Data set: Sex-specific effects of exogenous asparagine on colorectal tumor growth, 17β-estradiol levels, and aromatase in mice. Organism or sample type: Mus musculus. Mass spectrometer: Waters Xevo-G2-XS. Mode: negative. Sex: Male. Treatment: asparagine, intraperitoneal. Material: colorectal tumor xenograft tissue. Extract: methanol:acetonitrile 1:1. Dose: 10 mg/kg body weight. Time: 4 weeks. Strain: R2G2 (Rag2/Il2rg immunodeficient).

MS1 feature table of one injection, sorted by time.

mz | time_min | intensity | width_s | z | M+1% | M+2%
155.142 | 0.60 | 2.3e3 | 1 | - | - | -
94.996 | 0.60 | 1.9e3 | 2 | - | - | -
757.516 | 0.60 | 1.9e3 | 2 | - | - | -
552.497 | 0.60 | 1.5e3 | 1 | - | - | -
725.488 | 0.60 | 1.5e3 | 2 | - | - | -
485.279 | 0.60 | 1.3e3 | 2 | - | - | -
741.521 | 0.60 | 1.0e3 | 2 | - | - | -
135.043 | 0.61 | 9.5e3 | 3 | - | - | -
448.172 | 0.61 | 7.9e3 | 2 | - | - | -
731.500 | 0.61 | 4.4e3 | 2 | 1 | 45 | -
960.740 | 0.61 | 2.7e3 | 4 | 1 | 66 | -
184.015 | 0.61 | 2.5e3 | 2 | - | - | -
797.621 | 0.61 | 2.3e3 | 1 | - | - | -
115.074 | 0.61 | 2.3e3 | 2 | - | - | -
688.512 | 0.61 | 2.2e3 | 2 | - | - | -
1030.774 | 0.61 | 2.1e3 | 5 | - | - | -
799.639 | 0.61 | 1.9e3 | 1 | - | - | -
142.005 | 0.61 | 1.8e3 | 5 | - | - | -
1000.722 | 0.61 | 1.6e3 | 4 | - | - | -
183.137 | 0.61 | 1.6e3 | 3 | - | - | -
1042.709 | 0.61 | 1.6e3 | 2 | - | - | -
948.784 | 0.61 | 1.0e3 | 2 | - | - | -
707.499 | 0.61 | 8.3e3 | 2 | 1 | 46 | -
433.232 | 0.61 | 8.3e3 | 2 | - | - | -
385.309 | 0.61 | 8.2e3 | 2 | - | - | -
249.149 | 0.61 | 5.8e3 | 5 | - | - | -
180.032 | 0.61 | 3.7e3 | 4 | - | - | -
1002.751 | 0.61 | 3.6e3 | 3 | - | - | -
873.549 | 0.61 | 3.1e3 | 3 | - | - | -
988.769 | 0.61 | 3.0e3 | 5 | 1 | 64 | -
962.753 | 0.61 | 2.8e3 | 4 | 1 | 69 | -
871.528 | 0.61 | 2.7e3 | 2 | - | - | -
438.264 | 0.61 | 2.2e3 | 3 | - | - | -
420.297 | 0.61 | 2.2e3 | 2 | - | - | -
423.419 | 0.61 | 1.6e3 | 2 | - | - | -
1015.787 | 0.61 | 1.5e3 | 3 | - | - | -
383.293 | 0.62 | 6.3e3 | 2 | - | - | -
733.513 | 0.62 | 5.6e3 | 2 | 1 | 49 | -
1004.762 | 0.62 | 5.5e3 | 3 | 1 | 59 | -
721.627 | 0.62 | 4.5e3 | 1 | - | - | -
227.200 | 0.62 | 3.2e3 | 4 | - | - | -
353.340 | 0.62 | 2.7e3 | 4 | - | - | -
267.195 | 0.62 | 2.7e3 | 1 | - | - | -
213.183 | 0.62 | 2.5e3 | 2 | - | - | -
135.944 | 0.62 | 1.2e3 | 3 | - | - | -
779.555 | 0.62 | 9.1e3 | 2 | 1 | 46 | -
735.530 | 0.62 | 8.9e3 | 2 | 1 | 40 | -
745.477 | 0.62 | 6.8e3 | 2 | - | - | -
868.770 | 0.62 | 6.1e3 | 1 | - | - | -
414.268 | 0.62 | 5.7e3 | 2 | - | - | -
781.569 | 0.62 | 5.4e3 | 2 | 1 | 40 | -
312.982 | 0.62 | 5.3e3 | 3 | - | - | -
287.077 | 0.62 | 5.3e3 | 3 | - | - | -
978.749 | 0.62 | 4.9e3 | 2 | 1 | 65 | -
737.543 | 0.62 | 4.5e3 | 2 | - | - | -
1006.778 | 0.62 | 4.4e3 | 3 | 1 | 58 | 38
323.292 | 0.62 | 3.9e3 | 1 | - | - | -
783.588 | 0.62 | 2.8e3 | 1 | - | - | -
964.767 | 0.62 | 2.7e3 | 4 | 1 | 64 | -
936.736 | 0.62 | 2.2e3 | 2 | 1 | 65 | -
197.152 | 0.62 | 1.8e3 | 1 | - | - | -
980.764 | 0.63 | 4.0e3 | 3 | 1 | 61 | -
1018.708 | 0.63 | 3.8e3 | 2 | 1 | 58 | -
978.883 | 0.63 | 3.7e3 | 3 | - | - | -
976.717 | 0.63 | 2.5e3 | 3 | - | - | -
952.734 | 0.63 | 2.4e3 | 2 | - | - | -
956.901 | 0.63 | 2.1e3 | 4 | - | - | -
762.499 | 0.63 | 2.0e3 | 3 | - | - | -
938.751 | 0.63 | 1.9e3 | 2 | - | - | -
952.866 | 0.63 | 7.1e3 | 4 | 1 | 48 | -
455.280 | 0.63 | 6.6e3 | 1 | - | - | -
715.524 | 0.63 | 5.7e3 | 2 | 1 | 40 | -
689.415 | 0.63 | 5.6e3 | 2 | 1 | 43 | -
1135.753 | 0.63 | 5.2e3 | 1 | - | - | -
688.536 | 0.63 | 4.6e3 | 3 | - | - | -
437.261 | 0.63 | 4.3e3 | 3 | - | - | -
665.352 | 0.63 | 4.2e3 | 3 | 1 | 49 | -
611.500 | 0.63 | 3.6e3 | 2 | - | - | -
376.251 | 0.63 | 3.5e3 | 3 | - | - | -
954.880 | 0.63 | 3.5e3 | 4 | 1 | 50 | -
1138.770 | 0.63 | 3.5e3 | 1 | - | - | -
174.021 | 0.63 | 3.5e3 | 3 | - | - | -
353.195 | 0.63 | 2.1e3 | 2 | - | - | -
844.767 | 0.63 | 2.1e3 | 3 | - | - | -
651.339 | 0.63 | 1.7e3 | 2 | - | - | -
175.023 | 0.63 | 1.6e3 | 5 | - | - | -
950.850 | 0.64 | 7.3e3 | 3 | 1 | 57 | -
660.509 | 0.64 | 6.5e3 | 3 | - | - | -
1027.735 | 0.64 | 3.5e3 | 2 | - | - | -
1051.728 | 0.64 | 3.1e3 | 2 | - | - | -
1029.764 | 0.64 | 2.7e3 | 5 | - | - | -
156.995 | 0.64 | 2.5e3 | 3 | - | - | -
1031.783 | 0.64 | 2.1e3 | 4 | 1 | 74 | -
449.244 | 0.64 | 2.1e3 | 2 | - | - | -
655.467 | 0.64 | 9.1e3 | 3 | - | - | -
231.211 | 0.64 | 4.2e3 | 2 | - | - | -
669.431 | 0.64 | 4.2e3 | 3 | - | - | -
293.247 | 0.64 | 3.9e3 | 3 | - | - | -
948.837 | 0.64 | 2.9e3 | 3 | - | - | -
348.220 | 0.64 | 2.8e3 | 4 | - | - | -
411.344 | 0.64 | 1.6e3 | 1 | - | - | -
864.743 | 0.65 | 9.0e3 | 3 | - | - | -
229.195 | 0.65 | 8.6e3 | 2 | - | - | -
191.179 | 0.65 | 6.9e3 | 2 | - | - | -
866.753 | 0.65 | 5.0e3 | 3 | 1 | 56 | -
976.864 | 0.65 | 4.5e3 | 3 | 1 | 58 | -
974.850 | 0.65 | 4.3e3 | 3 | 1 | 73 | -
679.467 | 0.65 | 2.8e3 | 3 | - | - | -
843.759 | 0.65 | 2.5e3 | 3 | - | - | -
370.276 | 0.65 | 2.1e3 | 2 | - | - | -
385.149 | 0.65 | 1.8e3 | 2 | - | - | -
818.756 | 0.65 | 5.0e3 | 3 | - | - | -
650.455 | 0.65 | 2.9e3 | 3 | - | - | -
838.725 | 0.65 | 2.4e3 | 3 | 1 | 60 | -
667.421 | 0.65 | 1.5e3 | 3 | - | - | -
655.474 | 0.66 | 8.8e3 | 3 | - | - | -
928.866 | 0.66 | 4.5e3 | 4 | 1 | 60 | -
926.851 | 0.66 | 3.9e3 | 3 | 1 | 74 | -
368.261 | 0.66 | 3.3e3 | 2 | - | - | -
489.307 | 0.66 | 2.9e3 | 2 | - | - | -
627.451 | 0.66 | 2.7e3 | 1 | 1 | 47 | -
820.767 | 0.66 | 2.1e3 | 2 | - | - | -
900.839 | 0.66 | 1.8e3 | 2 | - | - | -
682.507 | 0.66 | 1.7e3 | 3 | - | - | -
357.164 | 0.66 | 1.5e3 | 3 | - | - | -
425.397 | 0.66 | 1.3e3 | 2 | - | - | -
275.199 | 0.66 | 6.4e3 | 3 | - | - | -
401.163 | 0.66 | 5.2e3 | 3 | - | - | -
625.444 | 0.66 | 2.8e3 | 3 | - | - | -
351.290 | 0.66 | 2.3e3 | 3 | - | - | -
623.442 | 0.66 | 2.0e3 | 3 | - | - | -
397.228 | 0.66 | 1.7e3 | 2 | - | - | -
814.725 | 0.66 | 1.7e3 | 2 | - | - | -
664.552 | 0.66 | 1.4e3 | 2 | - | - | -
617.417 | 0.66 | 1.4e3 | 2 | - | - | -
457.234 | 0.67 | 5.0e3 | 2 | - | - | -
816.740 | 0.67 | 4.4e3 | 3 | 1 | 62 | -
463.281 | 0.67 | 4.0e3 | 3 | - | - | -
661.526 | 0.67 | 3.4e3 | 2 | - | - | -
930.882 | 0.67 | 3.3e3 | 3 | 1 | 50 | -
371.219 | 0.67 | 3.3e3 | 4 | - | - | -
603.441 | 0.67 | 3.2e3 | 3 | - | - | -
587.500 | 0.67 | 3.1e3 | 4 | - | - | -
244.043 | 0.67 | 3.0e3 | 2 | - | - | -
579.439 | 0.67 | 3.0e3 | 3 | 1 | 47 | -
924.836 | 0.67 | 2.3e3 | 3 | 1 | 65 | -
509.264 | 0.67 | 2.2e3 | 2 | - | - | -
487.279 | 0.67 | 2.2e3 | 2 | - | - | -
609.500 | 0.67 | 9.2e3 | 3 | 1 | 40 | -
637.539 | 0.67 | 8.3e3 | 3 | 1 | 47 | -
585.487 | 0.67 | 8.2e3 | 4 | 1 | 46 | -
611.517 | 0.67 | 5.7e3 | 2 | 1 | 37 | -
669.566 | 0.67 | 4.7e3 | 2 | 1 | 43 | -
671.581 | 0.67 | 4.1e3 | 2 | - | - | -
658.510 | 0.67 | 3.0e3 | 2 | - | - | -
342.245 | 0.67 | 3.0e3 | 2 | - | - | -
639.550 | 0.67 | 2.8e3 | 3 | - | - | -
555.439 | 0.67 | 2.7e3 | 3 | - | - | -
511.281 | 0.67 | 2.1e3 | 2 | - | - | -
902.850 | 0.67 | 2.0e3 | 2 | 1 | 62 | -
589.515 | 0.67 | 2.0e3 | 3 | - | - | -
645.566 | 0.67 | 1.9e3 | 1 | - | - | -
697.595 | 0.67 | 1.7e3 | 2 | - | - | -
148.999 | 0.67 | 1.6e3 | 3 | - | - | -
563.502 | 0.68 | 6.4e3 | 5 | 1 | 39 | -
557.456 | 0.68 | 6.4e3 | 3 | 1 | 39 | -
535.472 | 0.68 | 5.3e3 | 3 | 1 | 48 | -
239.199 | 0.68 | 5.1e3 | 2 | - | - | -
252.203 | 0.68 | 4.8e3 | 3 | - | - | -
533.455 | 0.68 | 3.4e3 | 3 | 1 | 41 | -
347.220 | 0.68 | 2.9e3 | 4 | - | - | -
349.233 | 0.68 | 2.6e3 | 5 | - | - | -
203.037 | 0.68 | 2.1e3 | 7 | - | - | -
565.516 | 0.68 | 2.0e3 | 4 | - | - | -
597.427 | 0.68 | 1.9e3 | 2 | - | - | -
599.440 | 0.68 | 1.9e3 | 3 | - | - | -
361.132 | 0.68 | 1.7e3 | 2 | - | - | -
792.742 | 0.68 | 1.4e3 | 2 | - | - | -
344.152 | 0.68 | 6.0e3 | 2 | - | - | -
537.487 | 0.68 | 4.4e3 | 3 | - | - | -
320.189 | 0.68 | 4.1e3 | 4 | - | - | -
476.277 | 0.68 | 3.8e3 | 5 | 1 | 40 | -
425.363 | 0.68 | 2.7e3 | 2 | - | - | -
453.264 | 0.68 | 2.4e3 | 5 | - | - | -
729.396 | 0.68 | 2.3e3 | 3 | - | - | -
509.455 | 0.68 | 1.8e3 | 3 | - | - | -
182.044 | 0.68 | 1.8e3 | 3 | - | - | -
477.274 | 0.68 | 1.7e3 | 3 | - | - | -
622.482 | 0.68 | 1.6e3 | 1 | - | - | -
531.438 | 0.68 | 1.5e3 | 3 | - | - | -
421.224 | 0.68 | 1.4e3 | 3 | - | - | -
705.398 | 0.69 | 5.5e3 | 2 | 1 | 45 | -
681.398 | 0.69 | 4.7e3 | 2 | 1 | 43 | -
258.034 | 0.69 | 3.7e3 | 2 | - | - | -
902.641 | 0.69 | 2.7e3 | 2 | - | - | -
829.506 | 0.69 | 2.5e3 | 4 | 1 | 51 | -
1167.729 | 0.69 | 2.0e3 | 2 | 1 | 89 | -
427.248 | 0.69 | 1.9e3 | 3 | - | - | -
904.650 | 0.69 | 1.8e3 | 2 | - | - | -
474.260 | 0.69 | 1.8e3 | 3 | - | - | -
411.347 | 0.69 | 1.7e3 | 3 | - | - | -
762.507 | 0.69 | 1.7e3 | 3 | - | - | -
343.224 | 0.69 | 1.7e3 | 1 | - | - | -
837.591 | 0.69 | 1.4e3 | 1 | - | - | -
266.148 | 0.69 | 1.4e3 | 2 | - | - | -
320.076 | 0.70 | 6.2e3 | 3 | 1 | 22 | -
341.187 | 0.70 | 4.8e3 | 2 | - | - | -
683.411 | 0.70 | 4.6e3 | 2 | 1 | 47 | -
229.071 | 0.70 | 3.3e3 | 2 | - | - | -
397.331 | 0.70 | 3.0e3 | 2 | - | - | -
1169.738 | 0.70 | 2.7e3 | 2 | 1 | 73 | 55
429.263 | 0.70 | 2.5e3 | 3 | - | - | -
912.619 | 0.70 | 2.2e3 | 1 | - | - | -
148.039 | 0.70 | 1.8e3 | 3 | - | - | -
1191.725 | 0.70 | 1.7e3 | 1 | 1 | 93 | -
511.471 | 0.70 | 1.6e3 | 2 | - | - | -
312.171 | 0.70 | 1.4e3 | 3 | - | - | -
1146.740 | 0.70 | 1.3e3 | 2 | - | - | -
213.183 | 0.70 | 8.8e3 | 2 | - | - | -
325.182 | 0.70 | 6.5e3 | 5 | - | - | -
863.484 | 0.70 | 5.3e3 | 2 | - | - | -
876.620 | 0.70 | 4.8e3 | 2 | - | - | -
808.554 | 0.70 | 4.2e3 | 3 | - | - | -
797.818 | 0.70 | 4.1e3 | 2 | - | - | -
243.158 | 0.70 | 3.8e3 | 2 | - | - | -
875.584 | 0.70 | 2.8e3 | 2 | - | - | -
1143.726 | 0.70 | 1.7e3 | 2 | 1 | 71 | -
160.039 | 0.70 | 1.5e3 | 2 | - | - | -
239.995 | 0.71 | 5.1e3 | 3 | - | - | -
782.528 | 0.71 | 4.5e3 | 1 | - | - | -
211.132 | 0.71 | 4.2e3 | 3 | - | - | -
858.573 | 0.71 | 3.0e3 | 2 | 1 | 56 | -
431.139 | 0.71 | 2.8e3 | 2 | - | - | -
596.469 | 0.71 | 2.3e3 | 2 | - | - | -
308.004 | 0.71 | 1.9e3 | 1 | - | - | -
831.510 | 0.71 | 1.3e3 | 3 | - | - | -
441.251 | 0.71 | 1.3e3 | 4 | - | - | -
832.560 | 0.71 | 8.7e3 | 2 | - | - | -
783.515 | 0.71 | 8.1e3 | 3 | 1 | 36 | -
738.507 | 0.71 | 3.7e3 | 7 | - | - | -
341.305 | 0.71 | 2.7e3 | 2 | - | - | -
397.225 | 0.71 | 1.8e3 | 8 | - | - | -
501.391 | 0.71 | 1.6e3 | 2 | - | - | -
805.506 | 0.72 | 5.0e3 | 2 | - | - | -
373.130 | 0.72 | 3.9e3 | 1 | - | - | -
383.350 | 0.72 | 2.8e3 | 4 | - | - | -
1121.729 | 0.72 | 2.1e3 | 3 | - | - | -
351.054 | 0.72 | 9.6e3 | 2 | - | - | -
233.189 | 0.72 | 5.7e3 | 1 | - | - | -
785.531 | 0.72 | 5.0e3 | 2 | - | - | -
789.469 | 0.72 | 4.8e3 | 2 | - | - | -
353.303 | 0.72 | 3.2e3 | 4 | - | - | -
313.274 | 0.72 | 2.2e3 | 2 | - | - | -
811.545 | 0.72 | 1.9e3 | 2 | - | - | -
379.213 | 0.72 | 1.3e3 | 3 | - | - | -
185.042 | 0.73 | 7.2e3 | 2 | - | - | -
185.152 | 0.73 | 5.8e3 | 1 | - | - | -
487.352 | 0.73 | 4.2e3 | 2 | - | - | -
396.004 | 0.73 | 3.6e3 | 1 | - | - | -
513.371 | 0.73 | 3.2e3 | 1 | - | - | -
488.344 | 0.73 | 2.6e3 | 1 | - | - | -
133.990 | 0.73 | 1.8e3 | 2 | - | - | -
491.279 | 0.73 | 1.5e3 | 1 | - | - | -
438.141 | 0.73 | 6.8e3 | 2 | - | - | -
757.505 | 0.73 | 6.3e3 | 2 | - | - | -
459.323 | 0.73 | 6.1e3 | 2 | - | - | -
462.324 | 0.73 | 5.8e3 | 1 | - | - | -
483.324 | 0.73 | 5.5e3 | 1 | - | - | -
460.312 | 0.73 | 4.6e3 | 2 | - | - | -
525.380 | 0.73 | 1.6e3 | 1 | - | - | -
427.259 | 0.74 | 7.5e3 | 1 | - | - | -
715.454 | 0.74 | 6.7e3 | 2 | - | - | -
1175.789 | 0.74 | 4.3e3 | 1 | - | - | -
881.498 | 0.74 | 4.2e3 | 2 | - | - | -
1177.803 | 0.74 | 3.9e3 | 1 | - | - | -
345.241 | 0.74 | 3.4e3 | 1 | - | - | -
260.093 | 0.74 | 2.2e3 | 2 | - | - | -
1075.751 | 0.74 | 1.7e3 | 2 | - | - | -
323.257 | 0.74 | 6.3e3 | 3 | - | - | -
155.106 | 0.74 | 5.8e3 | 2 | - | - | -
837.523 | 0.74 | 5.4e3 | 2 | 1 | 48 | -
285.241 | 0.74 | 5.2e3 | 2 | - | - | -
859.517 | 0.74 | 3.8e3 | 2 | - | - | -
355.283 | 0.74 | 3.7e3 | 2 | - | - | -
857.492 | 0.74 | 3.2e3 | 1 | 1 | 57 | -
353.197 | 0.74 | 3.1e3 | 7 | - | - | -
861.525 | 0.74 | 3.0e3 | 1 | - | - | -
1121.739 | 0.74 | 2.3e3 | 4 | - | - | -
1145.738 | 0.74 | 2.3e3 | 4 | - | - | -
813.528 | 0.75 | 6.9e3 | 1 | 1 | 78 | -
811.508 | 0.75 | 6.6e3 | 2 | 1 | 56 | -
809.496 | 0.75 | 6.0e3 | 1 | 1 | 56 | -
210.156 | 0.75 | 5.7e3 | 3 | - | - | -
786.510 | 0.75 | 5.1e3 | 2 | - | - | -
557.455 | 0.75 | 4.6e3 | 2 | - | - | -
263.163 | 0.75 | 4.6e3 | 1 | - | - | -
317.210 | 0.75 | 3.9e3 | 2 | - | - | -
805.517 | 0.75 | 2.8e3 | 2 | - | - | -
229.179 | 0.75 | 7.4e3 | 2 | - | - | -
716.520 | 0.75 | 6.7e3 | 2 | - | - | -
134.006 | 0.75 | 6.4e3 | 1 | - | - | -
207.137 | 0.75 | 6.4e3 | 2 | - | - | -
714.503 | 0.75 | 6.3e3 | 3 | - | - | -
850.571 | 0.75 | 5.9e3 | 2 | - | - | -
165.021 | 0.75 | 5.8e3 | 2 | - | - | -
251.163 | 0.75 | 5.4e3 | 1 | - | - | -
398.288 | 0.75 | 5.3e3 | 1 | - | - | -
201.148 | 0.75 | 4.8e3 | 2 | - | - | -
892.620 | 0.75 | 4.3e3 | 2 | - | - | -
252.086 | 0.75 | 3.5e3 | 2 | - | - | -
655.525 | 0.75 | 3.4e3 | 1 | - | - | -
1123.762 | 0.75 | 3.2e3 | 2 | - | - | -
247.168 | 0.75 | 3.0e3 | 2 | - | - | -
413.287 | 0.75 | 2.4e3 | 2 | - | - | -
885.539 | 0.75 | 2.4e3 | 3 | - | - | -
412.284 | 0.75 | 2.0e3 | 1 | - | - | -
304.809 | 0.75 | 1.6e3 | 13 | - | - | -
674.506 | 0.76 | 9.4e3 | 2 | - | - | -
422.275 | 0.76 | 9.2e3 | 1 | - | - | -
693.472 | 0.76 | 8.6e3 | 2 | - | - | -
497.166 | 0.76 | 6.3e3 | 1 | - | - | -
192.114 | 0.76 | 5.6e3 | 2 | - | - | -
235.131 | 0.76 | 5.4e3 | 2 | - | - | -
883.536 | 0.76 | 5.3e3 | 2 | - | - | -
517.328 | 0.76 | 4.0e3 | 1 | - | - | -
459.249 | 0.76 | 9.7e3 | 1 | - | - | -
1184.779 | 0.76 | 8.5e3 | 1 | - | - | -
923.540 | 0.76 | 8.1e3 | 1 | - | - | -
693.463 | 0.76 | 7.8e3 | 2 | - | - | -
423.248 | 0.76 | 7.4e3 | 1 | - | - | -
342.245 | 0.76 | 6.6e3 | 1 | - | - | -
451.281 | 0.76 | 6.2e3 | 1 | - | - | -
143.105 | 0.76 | 5.2e3 | 4 | - | - | -
154.014 | 0.76 | 3.2e3 | 2 | - | - | -
177.091 | 0.76 | 3.0e3 | 2 | - | - | -
338.268 | 0.77 | 3.4e3 | 1 | - | - | -
172.023 | 0.77 | 3.4e3 | 1 | - | - | -
940.738 | 0.77 | 3.4e3 | 1 | - | - | -
185.117 | 0.77 | 3.3e3 | 3 | - | - | -
359.216 | 0.77 | 1.6e3 | 2 | - | - | -
712.481 | 0.77 | 9.6e3 | 3 | 2 | 67 | -
852.653 | 0.77 | 8.4e3 | 1 | - | - | -
173.117 | 0.77 | 7.7e3 | 2 | - | - | -
711.475 | 0.77 | 7.4e3 | 2 | 2 | 67 | -
870.696 | 0.77 | 7.3e3 | 2 | - | - | -
723.977 | 0.77 | 5.3e3 | 2 | - | - | -
835.554 | 0.77 | 5.0e3 | 1 | 1 | 53 | -
782.647 | 0.77 | 4.5e3 | 2 | 1 | 61 | -
842.669 | 0.77 | 4.5e3 | 2 | - | - | -
826.636 | 0.77 | 4.4e3 | 1 | - | - | -
829.653 | 0.77 | 4.3e3 | 1 | - | - | -
866.669 | 0.77 | 4.2e3 | 1 | - | - | -
807.655 | 0.77 | 3.6e3 | 1 | - | - | -
1090.913 | 0.77 | 3.3e3 | 1 | - | - | -
710.466 | 0.77 | 3.3e3 | 2 | 2 | 87 | -
645.505 | 0.77 | 3.1e3 | 1 | - | - | -
1064.903 | 0.77 | 3.1e3 | 1 | - | - | -
1088.901 | 0.77 | 3.0e3 | 1 | 1 | 69 | -
812.691 | 0.77 | 2.7e3 | 2 | - | - | -
844.645 | 0.77 | 2.7e3 | 1 | - | - | -
846.642 | 0.77 | 2.4e3 | 1 | - | - | -
840.653 | 0.77 | 2.3e3 | 1 | - | - | -
739.001 | 0.77 | 2.2e3 | 2 | - | - | -
715.002 | 0.77 | 2.0e3 | 2 | - | - | -
980.807 | 0.78 | 5.6e3 | 1 | - | - | -
726.998 | 0.78 | 5.4e3 | 2 | - | - | -
734.530 | 0.78 | 5.3e3 | 1 | - | - | -
766.535 | 0.78 | 2.8e3 | 4 | - | - | -
701.993 | 0.78 | 2.7e3 | 3 | - | - | -
1002.794 | 0.78 | 2.6e3 | 1 | - | - | -
699.976 | 0.78 | 2.3e3 | 2 | - | - | -
698.970 | 0.78 | 2.3e3 | 2 | - | - | -
332.266 | 0.78 | 1.5e3 | 4 | - | - | -
365.341 | 0.78 | 1.2e3 | 8 | - | - | -
228.204 | 0.78 | 6.4e3 | 6 | - | - | -
257.238 | 0.78 | 5.8e3 | 4 | - | - | -
251.199 | 0.78 | 2.5e3 | 5 | - | - | -
648.627 | 0.78 | 2.3e3 | 16 | 1 | 54 | -
646.615 | 0.78 | 2.0e3 | 2 | 1 | 50 | -
193.089 | 0.78 | 2.0e3 | 6 | - | - | -
259.242 | 0.78 | 1.7e3 | 4 | - | - | -
561.485 | 0.78 | 1.3e3 | 5 | - | - | -
302.219 | 0.78 | 1.2e3 | 5 | - | - | -
440.289 | 0.78 | 9.7e2 | 1 | - | - | -
535.469 | 0.78 | 9.0e2 | 4 | - | - | -
728.551 | 0.79 | 2.7e3 | 5 | - | - | -
538.517 | 0.79 | 1.1e3 | 9 | - | - | -
786.511 | 0.79 | 1.1e3 | 3 | - | - | -
1012.792 | 0.79 | 9.8e2 | 3 | - | - | -
154.946 | 0.79 | 3.4e3 | 8 | - | - | -
337.234 | 0.79 | 3.0e3 | 8 | - | - | -
581.452 | 0.79 | 2.5e3 | 5 | - | - | -
559.467 | 0.79 | 2.3e3 | 4 | - | - | -
76.969 | 0.79 | 1.9e3 | 7 | - | - | -
585.482 | 0.79 | 1.7e3 | 5 | - | - | -
373.199 | 0.79 | 1.2e3 | 4 | - | - | -
399.219 | 0.79 | 1.1e3 | 6 | - | - | -
650.643 | 0.79 | 1.1e3 | 7 | - | - | -
503.404 | 0.79 | 9.1e2 | 6 | - | - | -
349.234 | 0.80 | 5.2e3 | 6 | 1 | 25 | -
